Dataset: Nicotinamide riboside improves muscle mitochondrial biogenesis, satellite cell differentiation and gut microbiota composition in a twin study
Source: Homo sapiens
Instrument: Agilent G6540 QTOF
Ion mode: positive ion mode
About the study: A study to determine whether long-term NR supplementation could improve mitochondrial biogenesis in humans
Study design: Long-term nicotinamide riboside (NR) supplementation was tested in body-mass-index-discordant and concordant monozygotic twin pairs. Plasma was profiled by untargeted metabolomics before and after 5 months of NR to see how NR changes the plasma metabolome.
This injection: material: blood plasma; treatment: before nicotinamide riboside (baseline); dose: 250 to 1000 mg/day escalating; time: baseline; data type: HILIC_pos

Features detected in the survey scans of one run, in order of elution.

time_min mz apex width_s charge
3.66 288.229 5.4e2 8 -
3.66 103.050 4.6e2 10 -
3.66 223.217 4.6e2 13 -
3.66 283.178 4.5e2 9 -
3.66 142.097 4.4e2 18 -
3.66 585.355 4.1e2 12 -
3.66 210.160 4.0e2 16 -
3.68 375.099 8.0e2 15 -
3.68 601.472 5.7e2 7 -
3.68 410.347 4.4e2 18 -
3.69 114.091 7.2e2 6 -
3.69 128.118 4.5e2 3 -
3.70 131.117 2.1e3 6 -
3.70 565.567 7.0e2 14 -
3.71 229.198 5.7e2 8 -
3.72 424.363 2.2e3 59 -
3.72 707.492 8.3e2 16 -
3.72 285.296 8.0e2 4 -
3.72 358.092 6.7e2 27 -
3.72 322.715 5.6e2 7 -
3.72 679.509 5.6e2 13 -
3.73 496.421 2.0e3 61 -
3.73 469.393 8.1e2 15 -
3.73 310.131 5.7e2 6 -
3.73 585.476 5.3e2 20 -
3.73 170.854 4.3e2 12 -
3.73 659.510 4.0e2 7 -
3.73 172.852 4.0e2 13 -
3.74 300.201 5.6e2 7 -
3.74 289.293 5.3e2 10 -
3.74 195.149 4.7e2 6 -
3.74 257.222 3.9e2 9 -
3.75 248.780 4.7e2 4 -
3.75 385.351 4.0e2 7 -
3.76 408.368 2.1e3 62 -
3.76 364.342 1.6e3 32 -
3.76 439.383 1.3e3 57 1
3.76 557.445 7.8e2 23 -
3.76 513.418 6.8e2 53 -
3.76 309.299 4.9e2 6 -
3.76 81.988 4.5e2 19 -
3.76 279.160 4.3e2 12 -
3.77 527.435 1.2e3 40 -
3.77 202.918 7.5e2 5 -
3.77 702.537 4.8e2 26 -
3.77 601.471 4.8e2 27 -
3.78 350.326 1.8e3 69 -
3.78 483.408 1.2e3 53 -
3.78 227.172 1.0e3 13 -
3.78 377.327 9.8e2 38 -
3.78 164.074 6.5e2 5 -
3.78 229.195 5.3e2 4 -
3.78 195.185 5.2e2 12 -
3.78 708.495 5.0e2 18 -
3.78 211.146 4.4e2 8 -
3.78 111.092 4.3e2 10 -
3.79 428.384 5.7e2 25 -
3.79 234.096 5.2e2 5 -
3.79 131.162 4.4e2 23 -
3.80 658.510 9.5e2 48 -
3.80 181.133 6.4e2 7 -
3.80 98.919 5.4e2 14 -
3.81 237.232 6.7e2 25 -
3.81 746.565 5.2e2 9 -
3.82 540.447 1.5e3 50 -
3.82 168.122 1.1e3 2 -
3.82 333.300 9.4e2 20 -
3.82 239.149 8.3e2 18 -
3.83 614.484 1.4e3 59 -
3.83 336.315 8.6e2 6 -
3.84 664.457 1.1e3 31 1
3.84 311.314 9.8e2 31 -
3.84 285.299 8.1e2 10 -
3.84 351.331 6.2e2 11 -
3.84 309.298 5.5e2 3 -
3.84 365.344 4.4e2 26 -
3.84 195.147 4.1e2 2 -
3.85 319.284 4.1e2 5 -
3.86 175.108 2.3e3 6 1
3.86 464.193 1.5e3 5 1
3.86 226.179 8.7e2 18 -
3.86 182.058 5.7e2 4 -
3.86 288.227 5.6e2 10 -
3.86 243.208 5.6e2 8 -
3.86 213.142 5.1e2 9 -
3.87 243.288 1.0e3 33 -
3.87 210.162 8.9e2 6 -
3.87 422.303 5.0e2 9 -
3.87 408.331 4.5e2 19 -
3.88 556.442 1.8e3 49 -
3.88 114.055 1.1e3 15 -
3.88 707.490 8.4e2 13 -
3.88 234.222 6.0e2 9 -
3.88 392.288 4.5e2 2 -
3.88 208.169 3.9e2 5 -
3.88 223.218 3.9e2 8 -
3.89 584.473 1.1e3 27 -
3.89 257.220 7.3e2 9 -
3.89 282.279 7.3e2 29 -
3.89 702.532 5.3e2 9 -
3.90 288.290 1.9e3 63 -
3.90 226.159 1.3e3 35 -
3.90 384.347 1.1e3 32 -
3.90 96.922 9.0e2 21 -
3.90 193.141 7.0e2 10 -
3.90 422.347 5.9e2 4 -
3.90 281.089 5.8e2 7 -
3.91 316.321 7.1e2 21 -
3.91 688.516 4.0e2 6 -
3.92 322.285 9.6e2 9 -
3.92 199.130 8.5e2 21 -
3.92 251.185 6.7e2 14 -
3.92 351.331 6.5e2 18 -
3.92 153.138 5.0e2 27 -
3.93 395.356 1.1e3 68 -
3.93 571.460 9.0e2 40 -
3.93 203.063 8.7e2 9 -
3.93 262.253 5.2e2 14 -
3.93 281.093 4.0e2 7 -
3.94 285.297 1.0e3 4 -
3.94 200.130 7.1e2 8 -
3.94 127.084 4.3e2 5 -
3.95 497.424 7.0e2 20 -
3.95 363.309 6.8e2 5 -
3.95 141.066 6.1e2 6 -
3.95 392.288 4.6e2 4 -
3.95 172.101 4.1e2 6 -
3.96 663.454 1.9e3 31 -
3.96 196.024 6.2e2 9 -
3.96 454.374 4.9e2 15 -
3.96 665.454 4.3e2 8 -
3.96 153.102 4.3e2 10 -
3.96 257.224 4.0e2 4 -
3.97 114.065 7.3e2 9 -
3.97 213.195 7.0e2 13 -
3.98 308.294 1.3e3 32 -
3.98 217.120 6.1e2 5 -
3.98 213.199 4.4e2 7 -
3.99 378.325 7.8e2 24 -
3.99 565.565 7.1e2 4 -
3.99 391.341 6.7e2 8 -
3.99 111.091 5.5e2 8 -
3.99 394.316 5.0e2 7 -
3.99 659.513 4.0e2 20 -
4.00 136.112 1.2e3 13 -
4.00 195.148 7.3e2 6 -
4.00 243.205 4.7e2 4 -
4.00 189.056 4.7e2 4 -
4.01 336.312 8.7e2 13 -
4.01 193.144 4.9e2 10 -
4.01 396.357 4.2e2 7 -
4.02 158.067 9.0e2 4 -
4.02 181.170 4.8e2 22 -
4.02 283.176 4.1e2 12 -
4.02 289.294 4.1e2 9 -
4.03 179.089 8.0e2 4 -
4.04 604.383 4.6e2 8 -
4.06 312.363 4.4e2 9 -
4.07 266.223 8.8e2 18 -
4.07 204.171 7.1e2 4 -
4.08 139.123 1.4e3 16 -
4.08 203.065 5.8e2 8 -
4.08 365.343 4.7e2 21 -
4.08 199.127 4.1e2 4 -
4.09 212.144 1.1e3 45 -
4.11 312.325 9.5e2 15 -
4.11 196.022 5.3e2 7 -
4.11 256.174 4.7e2 16 -
4.11 380.298 4.5e2 5 -
4.12 192.139 2.1e3 45 -
4.12 409.371 7.3e2 40 -
4.12 336.310 6.8e2 4 -
4.12 688.521 4.3e2 27 -
4.13 628.498 8.0e2 7 -
4.13 157.171 4.9e2 4 -
4.14 280.238 4.4e2 5 -
4.15 146.092 1.8e3 4 -
4.15 242.223 1.0e3 8 -
4.15 679.512 9.7e2 17 1
4.16 175.072 2.2e3 5 -
4.16 157.133 7.9e2 3 -
4.16 59.061 5.9e2 6 -
4.16 282.277 5.8e2 8 -
4.16 203.063 5.4e2 12 -
4.16 708.498 5.0e2 7 -
4.16 145.986 4.9e2 9 -
4.17 203.067 6.7e2 9 -
4.17 226.182 5.4e2 2 -
4.18 339.345 1.1e3 10 -
4.18 171.148 5.7e2 21 -
4.18 351.328 5.1e2 18 -
4.18 724.506 4.5e2 3 -
4.18 453.345 4.0e2 18 -
4.19 175.144 7.2e2 6 -
4.19 257.223 5.6e2 9 -
4.19 707.489 5.3e2 12 -
4.19 237.231 5.1e2 4 -
4.19 62.060 4.1e2 2 -
4.19 283.173 4.0e2 7 -
4.20 84.080 2.1e3 3 -
